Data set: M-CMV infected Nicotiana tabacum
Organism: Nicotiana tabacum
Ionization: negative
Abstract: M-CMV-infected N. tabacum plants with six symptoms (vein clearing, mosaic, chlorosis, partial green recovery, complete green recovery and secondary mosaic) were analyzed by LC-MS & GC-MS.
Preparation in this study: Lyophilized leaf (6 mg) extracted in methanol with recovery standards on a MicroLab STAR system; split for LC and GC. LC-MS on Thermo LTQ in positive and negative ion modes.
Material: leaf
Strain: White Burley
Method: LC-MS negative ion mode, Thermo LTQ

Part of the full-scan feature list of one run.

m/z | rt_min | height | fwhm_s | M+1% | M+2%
864.4 | 2.19 | 5.0e2 | 2 | 59 | -
658.5 | 2.19 | 5.0e2 | 1 | - | -
429.2 | 2.19 | 4.2e3 | 2 | 30 | 12
445.2 | 2.19 | 2.3e3 | 2 | - | -
243.1 | 2.19 | 1.7e3 | 2 | - | -
302.9 | 2.19 | 1.1e3 | 2 | - | -
317.1 | 2.19 | 1.0e3 | 3 | - | -
260.9 | 2.19 | 9.8e2 | 2 | - | -
579.4 | 2.19 | 9.5e2 | 2 | - | -
405.4 | 2.19 | 8.5e2 | 2 | - | -
288.3 | 2.19 | 7.5e2 | 2 | - | -
287.4 | 2.19 | 6.4e2 | 6 | - | -
316.1 | 2.19 | 6.2e2 | 2 | - | -
450.1 | 2.19 | 6.1e2 | 4 | - | -
301.1 | 2.19 | 5.5e2 | 20 | - | -
245.1 | 2.20 | 3.0e3 | 2 | - | -
289.0 | 2.20 | 2.9e3 | 2 | - | -
287.1 | 2.20 | 1.5e3 | 3 | - | -
485.1 | 2.20 | 5.0e2 | 3 | 50 | -
423.3 | 2.21 | 7.4e2 | 3 | - | -
311.2 | 2.21 | 7.0e2 | 9 | - | -
357.2 | 2.22 | 6.9e2 | 4 | - | -
247.1 | 2.23 | 2.1e3 | 2 | - | -
96.3 | 2.23 | 2.1e3 | 4 | - | -
449.1 | 2.23 | 6.2e2 | 5 | - | -
377.0 | 2.23 | 5.6e2 | 4 | - | -
365.1 | 2.24 | 8.5e2 | 2 | - | -
289.1 | 2.25 | 1.3e3 | 3 | - | -
320.3 | 2.25 | 5.3e2 | 3 | - | -
286.3 | 2.25 | 5.2e2 | 2 | - | -
351.2 | 2.26 | 3.6e3 | 3 | 19 | -
417.3 | 2.26 | 2.0e3 | 2 | - | -
389.3 | 2.26 | 9.9e2 | 5 | - | -
433.2 | 2.27 | 2.3e3 | 2 | - | -
461.3 | 2.27 | 1.5e3 | 2 | - | -
317.7 | 2.27 | 6.6e2 | 11 | - | -
388.5 | 2.27 | 5.9e2 | 5 | - | -
307.1 | 2.28 | 2.0e3 | 3 | 26 | -
233.1 | 2.28 | 1.3e3 | 4 | - | -
363.2 | 2.28 | 9.3e2 | 3 | 31 | -
398.9 | 2.28 | 6.7e2 | 5 | - | -
222.8 | 2.29 | 2.5e3 | 30 | - | -
421.1 | 2.29 | 1.7e3 | 2 | 32 | -
407.4 | 2.29 | 1.3e3 | 2 | - | -
368.2 | 2.29 | 8.5e2 | 2 | - | -
400.0 | 2.29 | 6.9e2 | 4 | - | -
236.7 | 2.30 | 2.5e3 | 26 | - | -
336.4 | 2.30 | 2.2e3 | 3 | - | -
218.1 | 2.30 | 8.3e2 | 3 | - | -
385.0 | 2.30 | 7.6e2 | 6 | - | -
409.3 | 2.30 | 5.0e2 | 7 | - | -
513.2 | 2.31 | 3.9e3 | 8 | 36 | -
215.1 | 2.31 | 1.7e3 | 2 | - | -
314.5 | 2.31 | 9.6e2 | 4 | - | -
455.2 | 2.31 | 9.4e2 | 3 | - | -
456.3 | 2.31 | 5.6e2 | 3 | - | -
393.0 | 2.32 | 1.0e3 | 3 | - | -
160.2 | 2.32 | 8.1e2 | 16 | - | -
343.1 | 2.32 | 5.5e2 | 3 | - | -
571.1 | 2.32 | 5.0e2 | 5 | - | -
333.1 | 2.33 | 6.1e2 | 7 | - | -
289.2 | 2.34 | 1.4e3 | 3 | - | -
361.1 | 2.34 | 1.4e3 | 2 | 30 | -
280.2 | 2.34 | 1.1e3 | 5 | - | -
784.3 | 2.34 | 1.1e3 | 2 | - | -
359.2 | 2.34 | 8.0e2 | 6 | - | -
417.3 | 2.35 | 2.0e3 | 2 | - | -
349.2 | 2.35 | 1.1e3 | 2 | - | -
272.2 | 2.35 | 8.3e2 | 3 | - | -
265.1 | 2.35 | 7.6e2 | 3 | - | -
479.2 | 2.35 | 5.0e2 | 6 | - | -
416.2 | 2.35 | 4.8e2 | 3 | - | -
279.1 | 2.36 | 3.6e3 | 4 | - | -
315.0 | 2.36 | 7.0e2 | 15 | - | -
366.2 | 2.36 | 5.3e2 | 7 | - | -
327.2 | 2.36 | 5.0e2 | 4 | - | -
236.2 | 2.37 | 1.4e3 | 4 | - | -
526.0 | 2.37 | 9.9e2 | 3 | 17 | -
450.2 | 2.37 | 5.5e2 | 3 | - | -
377.3 | 2.38 | 5.7e2 | 3 | - | -
378.3 | 2.38 | 4.7e2 | 7 | - | -
368.0 | 2.39 | 9.9e2 | 3 | - | -
356.3 | 2.39 | 7.3e2 | 3 | - | -
419.2 | 2.39 | 6.7e2 | 5 | - | -
420.3 | 2.39 | 6.1e2 | 5 | - | -
567.3 | 2.39 | 5.6e2 | 3 | - | -
390.1 | 2.39 | 5.5e2 | 6 | - | -
296.2 | 2.39 | 5.0e2 | 4 | - | -
371.1 | 2.40 | 8.3e2 | 4 | - | -
300.1 | 2.41 | 1.1e3 | 4 | - | -
386.2 | 2.41 | 8.4e2 | 4 | - | -
501.0 | 2.41 | 6.7e2 | 2 | - | -
323.0 | 2.41 | 6.6e2 | 3 | - | -
90.3 | 2.41 | 2.3e3 | 16 | - | -
367.2 | 2.41 | 7.6e2 | 5 | - | -
362.2 | 2.41 | 7.5e2 | 3 | - | -
321.1 | 2.41 | 6.7e2 | 7 | - | -
345.1 | 2.41 | 6.1e2 | 6 | - | -
383.1 | 2.41 | 4.9e2 | 5 | - | -
163.0 | 2.42 | 4.0e3 | 8 | - | -
441.2 | 2.43 | 1.8e3 | 2 | - | -
82.5 | 2.43 | 9.7e2 | 5 | - | -
400.0 | 2.43 | 8.7e2 | 3 | - | -
487.2 | 2.43 | 7.1e2 | 4 | 41 | -
401.1 | 2.43 | 5.2e2 | 7 | - | -
266.1 | 2.43 | 4.7e2 | 5 | - | -
563.1 | 2.44 | 1.4e3 | 3 | 32 | 25
156.4 | 2.44 | 1.0e3 | 2 | - | -
307.1 | 2.44 | 6.7e2 | 6 | - | -
453.2 | 2.44 | 6.0e2 | 11 | - | -
486.3 | 2.45 | 1.1e3 | 4 | - | -
278.4 | 2.45 | 6.2e2 | 4 | - | -
317.6 | 2.45 | 5.6e2 | 2 | - | -
263.2 | 2.46 | 2.5e3 | 3 | - | -
132.1 | 2.46 | 2.3e3 | 41 | - | -
195.0 | 2.46 | 1.5e3 | 3 | - | -
239.0 | 2.46 | 1.1e3 | 5 | - | -
264.2 | 2.46 | 9.2e2 | 14 | - | -
363.2 | 2.46 | 6.4e2 | 3 | - | -
509.2 | 2.46 | 5.8e2 | 6 | - | -
311.3 | 2.46 | 5.6e2 | 6 | - | -
272.9 | 2.46 | 5.6e2 | 5 | - | -
301.1 | 2.46 | 5.2e2 | 3 | - | -
550.5 | 2.46 | 4.8e2 | 5 | - | -
537.2 | 2.46 | 9.6e2 | 2 | 32 | -
515.1 | 2.47 | 2.3e3 | 3 | 43 | -
220.8 | 2.47 | 1.2e3 | 6 | - | -
431.3 | 2.47 | 8.8e2 | 4 | - | -
424.2 | 2.47 | 7.7e2 | 2 | - | -
533.1 | 2.47 | 6.5e2 | 3 | - | -
393.3 | 2.48 | 7.6e2 | 4 | - | -
397.2 | 2.48 | 7.4e2 | 3 | - | -
349.1 | 2.49 | 4.3e3 | 2 | 32 | -
319.9 | 2.49 | 1.6e3 | 3 | - | -
527.2 | 2.49 | 8.1e2 | 3 | 49 | -
417.3 | 2.50 | 2.3e3 | 3 | 42 | -
592.7 | 2.50 | 8.0e2 | 3 | - | -
275.0 | 2.50 | 7.0e2 | 4 | - | -
358.3 | 2.50 | 5.7e2 | 5 | - | -
391.1 | 2.50 | 5.6e2 | 5 | - | -
326.2 | 2.50 | 5.3e2 | 4 | - | -
663.3 | 2.50 | 5.0e2 | 6 | - | -
402.9 | 2.50 | 4.7e2 | 4 | - | -
416.4 | 2.51 | 9.2e2 | 5 | - | -
190.2 | 2.51 | 7.0e2 | 12 | - | -
86.2 | 2.52 | 1.9e3 | 30 | - | -
160.4 | 2.52 | 1.8e3 | 2 | - | -
521.1 | 2.52 | 1.7e3 | 2 | - | -
206.2 | 2.52 | 1.6e3 | 2 | - | -
430.5 | 2.52 | 4.8e2 | 6 | - | -
352.9 | 2.53 | 2.9e3 | 3 | - | -
356.1 | 2.53 | 7.2e2 | 2 | - | -
322.2 | 2.53 | 4.9e2 | 4 | - | -
504.2 | 2.54 | 6.1e2 | 8 | - | -
615.2 | 2.54 | 6.1e2 | 2 | - | -
344.3 | 2.55 | 1.2e3 | 2 | - | -
439.2 | 2.55 | 7.1e2 | 4 | - | -
432.5 | 2.55 | 6.3e2 | 4 | - | -
367.0 | 2.56 | 3.6e3 | 2 | 19 | -
433.3 | 2.56 | 1.3e3 | 3 | 30 | -
397.2 | 2.56 | 9.8e2 | 2 | - | -
265.0 | 2.56 | 6.2e2 | 9 | - | -
345.3 | 2.56 | 4.7e2 | 4 | - | -
361.2 | 2.57 | 1.6e3 | 2 | - | -
714.4 | 2.57 | 8.1e2 | 2 | - | -
327.0 | 2.57 | 5.5e2 | 4 | - | -
125.1 | 2.57 | 4.2e3 | 3 | - | -
320.2 | 2.57 | 4.0e3 | 4 | 24 | -
285.2 | 2.57 | 1.6e3 | 2 | - | -
357.1 | 2.57 | 1.2e3 | 4 | - | -
365.2 | 2.57 | 7.6e2 | 3 | - | -
404.3 | 2.57 | 6.8e2 | 5 | - | -
430.1 | 2.57 | 5.4e2 | 7 | - | -
817.4 | 2.57 | 5.2e2 | 4 | - | -
328.2 | 2.57 | 5.1e2 | 5 | - | -
499.4 | 2.58 | 1.0e3 | 3 | - | -
258.6 | 2.58 | 6.6e2 | 7 | - | -
111.3 | 2.59 | 3.1e3 | 8 | - | -
254.5 | 2.59 | 2.0e3 | 32 | - | -
219.1 | 2.59 | 1.6e3 | 5 | - | -
250.9 | 2.59 | 1.6e3 | 31 | - | -
419.3 | 2.59 | 6.4e2 | 8 | - | -
427.4 | 2.59 | 5.0e2 | 7 | - | -
372.3 | 2.59 | 4.8e2 | 4 | - | -
96.2 | 2.60 | 2.3e3 | 30 | - | -
405.1 | 2.60 | 2.2e3 | 2 | 33 | -
206.6 | 2.60 | 2.0e3 | 5 | - | -
251.2 | 2.60 | 8.5e2 | 4 | - | -
803.4 | 2.60 | 5.1e2 | 3 | - | -
206.3 | 2.61 | 9.8e2 | 7 | - | -
816.4 | 2.61 | 7.7e2 | 4 | - | -
194.0 | 2.61 | 4.9e2 | 8 | - | -
214.1 | 2.62 | 2.4e3 | 3 | - | -
250.3 | 2.62 | 1.7e3 | 7 | - | -
442.2 | 2.62 | 1.0e3 | 3 | - | -
409.2 | 2.62 | 5.1e2 | 10 | - | -
428.2 | 2.62 | 5.1e2 | 5 | - | -
276.0 | 2.62 | 5.0e2 | 3 | - | -
236.7 | 2.62 | 2.1e3 | 21 | - | -
263.1 | 2.62 | 1.9e3 | 3 | - | -
